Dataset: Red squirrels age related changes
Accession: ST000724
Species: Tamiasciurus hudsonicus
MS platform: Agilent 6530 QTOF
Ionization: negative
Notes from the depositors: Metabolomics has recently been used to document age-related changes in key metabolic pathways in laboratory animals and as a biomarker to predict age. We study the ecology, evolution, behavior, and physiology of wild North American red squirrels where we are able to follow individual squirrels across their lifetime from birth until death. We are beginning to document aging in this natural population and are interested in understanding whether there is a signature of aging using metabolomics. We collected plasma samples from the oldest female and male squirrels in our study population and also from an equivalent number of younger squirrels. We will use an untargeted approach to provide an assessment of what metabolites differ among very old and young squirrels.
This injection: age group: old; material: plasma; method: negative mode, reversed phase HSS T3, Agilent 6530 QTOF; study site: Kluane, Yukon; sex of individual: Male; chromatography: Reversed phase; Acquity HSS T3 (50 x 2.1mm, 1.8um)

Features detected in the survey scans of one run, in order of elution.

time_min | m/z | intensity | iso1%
22.86 | 404.171 | 1.9e3 | -
22.87 | 370.181 | 2.0e3 | -
22.88 | 369.241 | 6.9e3 | -
22.88 | 534.318 | 6.6e3 | 34
22.88 | 418.158 | 6.0e3 | -
22.88 | 670.431 | 5.2e3 | -
22.88 | 613.399 | 5.1e3 | 40
22.88 | 848.656 | 5.1e3 | 65
22.88 | 823.632 | 5.0e3 | 62
22.88 | 442.168 | 5.0e3 | -
22.88 | 400.158 | 4.9e3 | 41
22.88 | 610.393 | 4.6e3 | -
22.88 | 811.678 | 4.5e3 | 64
22.88 | 663.414 | 4.1e3 | 57
22.88 | 764.615 | 3.8e3 | 48
22.88 | 637.519 | 3.5e3 | -
22.88 | 459.194 | 3.4e3 | -
22.88 | 611.398 | 3.1e3 | -
22.88 | 544.354 | 2.8e3 | -
22.88 | 722.435 | 2.6e3 | 55
22.88 | 671.425 | 2.6e3 | -
22.88 | 628.396 | 2.3e3 | -
22.88 | 624.433 | 2.0e3 | -
22.88 | 706.413 | 1.9e3 | -
22.88 | 353.176 | 1.8e3 | -
22.88 | 622.378 | 1.8e3 | -
22.88 | 481.325 | 1.7e3 | -
22.89 | 291.209 | 1.2e4 | 17
22.89 | 583.469 | 1.1e4 | 39
22.89 | 365.224 | 1.1e4 | 25
22.89 | 644.412 | 1.0e4 | 53
22.89 | 511.473 | 8.4e3 | 37
22.89 | 374.233 | 7.5e3 | -
22.89 | 651.524 | 7.0e3 | -
22.89 | 424.148 | 5.7e3 | 36
22.89 | 363.208 | 5.7e3 | 22
22.89 | 669.427 | 5.5e3 | -
22.89 | 873.646 | 4.7e3 | 64
22.89 | 684.443 | 4.7e3 | 60
22.89 | 432.142 | 4.4e3 | -
22.89 | 652.537 | 4.1e3 | 38
22.89 | 418.072 | 3.8e3 | -
22.89 | 653.401 | 3.8e3 | -
22.89 | 412.125 | 3.8e3 | -
22.89 | 372.143 | 3.4e3 | -
22.89 | 642.407 | 2.6e3 | -
22.89 | 153.868 | 2.6e3 | -
22.89 | 898.666 | 2.6e3 | 73
22.89 | 420.158 | 2.4e3 | -
22.89 | 409.170 | 2.3e3 | -
22.89 | 390.128 | 2.3e3 | -
22.89 | 592.412 | 2.3e3 | -
22.89 | 726.398 | 2.3e3 | 71
22.89 | 193.857 | 2.1e3 | -
22.89 | 443.164 | 2.1e3 | -
22.89 | 805.658 | 2.0e3 | -
22.89 | 861.685 | 1.9e3 | -
22.89 | 155.865 | 1.9e3 | -
22.89 | 947.654 | 1.8e3 | 70
22.89 | 383.173 | 1.8e3 | -
22.89 | 720.429 | 1.8e3 | -
22.89 | 806.653 | 1.7e3 | -
22.89 | 688.436 | 7.1e3 | 50
22.89 | 607.467 | 4.9e3 | 42
22.89 | 668.412 | 3.5e3 | -
22.89 | 132.941 | 2.9e3 | -
22.89 | 441.230 | 2.6e3 | -
22.89 | 431.194 | 2.4e3 | -
22.89 | 660.407 | 2.3e3 | -
22.89 | 478.201 | 2.3e3 | -
22.89 | 713.433 | 2.3e3 | -
22.89 | 449.165 | 1.9e3 | -
22.89 | 398.238 | 1.9e3 | -
22.89 | 923.660 | 1.9e3 | -
22.89 | 737.423 | 1.9e3 | -
22.89 | 450.164 | 1.8e3 | -
22.89 | 738.440 | 1.7e3 | -
22.90 | 405.172 | 6.8e3 | 36
22.91 | 603.372 | 2.8e3 | -
22.91 | 383.105 | 2.2e3 | -
22.92 | 403.164 | 8.6e3 | -
22.92 | 393.140 | 4.9e3 | -
22.92 | 384.163 | 4.4e3 | -
22.92 | 395.133 | 3.8e3 | -
22.92 | 453.178 | 2.6e3 | -
22.92 | 595.288 | 1.9e3 | -
22.92 | 385.103 | 1.8e3 | -
22.93 | 445.202 | 1.9e3 | -
22.94 | 421.152 | 3.0e3 | 22
22.94 | 620.410 | 2.1e3 | -
22.94 | 710.461 | 5.0e3 | -
22.95 | 711.452 | 3.9e3 | 62
22.95 | 377.269 | 3.2e3 | -
22.95 | 409.122 | 3.2e3 | -
22.95 | 435.183 | 3.1e3 | -
22.95 | 475.184 | 1.9e3 | 39
22.95 | 714.426 | 1.9e3 | -
22.96 | 444.088 | 8.8e3 | -
22.96 | 444.173 | 8.4e3 | 35
22.96 | 438.140 | 8.2e3 | 34
